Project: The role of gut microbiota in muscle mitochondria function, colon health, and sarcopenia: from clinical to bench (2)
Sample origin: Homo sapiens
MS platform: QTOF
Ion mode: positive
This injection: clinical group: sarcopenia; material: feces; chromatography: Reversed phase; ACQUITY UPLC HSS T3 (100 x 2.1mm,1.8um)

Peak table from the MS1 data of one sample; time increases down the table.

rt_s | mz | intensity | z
254 | 193.122 | 3.5e2 | -
254 | 235.132 | 5.1e2 | -
254 | 311.146 | 4.3e2 | -
255 | 253.142 | 1.2e3 | -
255 | 237.148 | 6.4e2 | -
255 | 641.880 | 3.3e2 | -
255 | 655.350 | 1.9e3 | 2
255 | 180.978 | 1.4e3 | -
255 | 467.300 | 1.1e3 | 2
255 | 660.859 | 1.1e3 | 2
255 | 469.779 | 1.0e3 | 2
255 | 663.336 | 6.5e2 | 2
255 | 184.096 | 3.5e2 | -
256 | 916.565 | 7.9e2 | -
256 | 299.011 | 5.4e2 | -
256 | 177.947 | 2.7e2 | -
256 | 141.022 | 9.4e2 | -
256 | 223.025 | 5.6e2 | -
256 | 472.257 | 5.2e2 | -
256 | 331.162 | 4.8e2 | -
256 | 309.177 | 4.7e2 | -
256 | 266.107 | 3.9e2 | -
256 | 182.049 | 3.7e2 | -
257 | 511.789 | 1.8e3 | 2
257 | 509.311 | 1.5e3 | 2
257 | 334.165 | 1.3e3 | -
257 | 1000.585 | 7.8e2 | -
257 | 670.404 | 7.7e2 | -
257 | 514.266 | 5.9e2 | -
257 | 339.120 | 5.7e2 | -
257 | 281.118 | 4.1e2 | -
257 | 265.024 | 3.9e2 | -
257 | 1005.541 | 3.4e2 | -
258 | 685.349 | 6.1e2 | 2
258 | 430.330 | 5.0e2 | -
258 | 383.216 | 3.7e2 | -
258 | 682.872 | 1.1e3 | 2
258 | 448.341 | 4.2e2 | -
259 | 637.321 | 1.4e3 | 1
259 | 491.791 | 6.9e2 | -
259 | 336.166 | 6.5e2 | -
259 | 489.314 | 8.4e2 | 2
260 | 531.324 | 1.2e3 | -
260 | 533.802 | 9.4e2 | 2
260 | 71.953 | 2.9e2 | -
260 | 707.363 | 8.8e2 | 2
260 | 57.071 | 6.4e2 | -
260 | 245.123 | 4.1e2 | -
261 | 704.885 | 1.3e3 | 2
261 | 376.259 | 7.4e2 | -
261 | 492.367 | 6.3e2 | -
261 | 55.054 | 5.0e2 | -
261 | 283.083 | 4.2e2 | -
261 | 264.075 | 6.5e2 | -
261 | 83.085 | 5.8e2 | -
261 | 474.357 | 4.5e2 | -
261 | 107.966 | 2.6e2 | -
262 | 343.103 | 4.9e2 | -
262 | 183.138 | 3.3e2 | -
262 | 194.117 | 1.0e3 | -
262 | 729.376 | 8.2e2 | 2
262 | 201.087 | 7.0e2 | -
262 | 511.327 | 6.3e2 | -
262 | 340.195 | 4.8e2 | -
262 | 513.804 | 4.7e2 | -
262 | 323.183 | 2.8e2 | -
263 | 726.898 | 1.2e3 | 2
263 | 553.338 | 7.1e2 | -
263 | 555.816 | 7.0e2 | -
263 | 101.096 | 6.7e2 | -
263 | 187.120 | 4.3e2 | -
265 | 227.059 | 4.3e2 | -
265 | 337.164 | 4.0e2 | -
265 | 748.911 | 1.3e3 | 2
265 | 430.331 | 1.0e3 | -
265 | 751.388 | 6.9e2 | 2
265 | 533.341 | 5.5e2 | -
265 | 535.817 | 5.3e2 | -
265 | 302.986 | 4.4e2 | -
265 | 595.347 | 4.1e2 | -
266 | 211.133 | 4.1e2 | -
266 | 436.222 | 4.1e2 | -
266 | 321.179 | 4.3e2 | -
266 | 577.828 | 3.6e2 | -
266 | 575.349 | 3.5e2 | -
267 | 770.924 | 1.2e3 | 2
267 | 335.196 | 1.2e3 | -
267 | 210.112 | 1.0e3 | -
267 | 377.143 | 9.3e2 | -
267 | 136.076 | 7.7e2 | -
267 | 773.402 | 7.1e2 | 2
267 | 196.097 | 5.1e2 | -
267 | 512.985 | 4.5e2 | -
267 | 609.327 | 3.7e2 | -
267 | 765.415 | 1.8e3 | 2
267 | 514.637 | 7.2e2 | 3
267 | 455.264 | 4.6e2 | -
267 | 516.290 | 4.1e2 | -
268 | 375.189 | 9.2e2 | -
268 | 492.367 | 8.2e2 | -
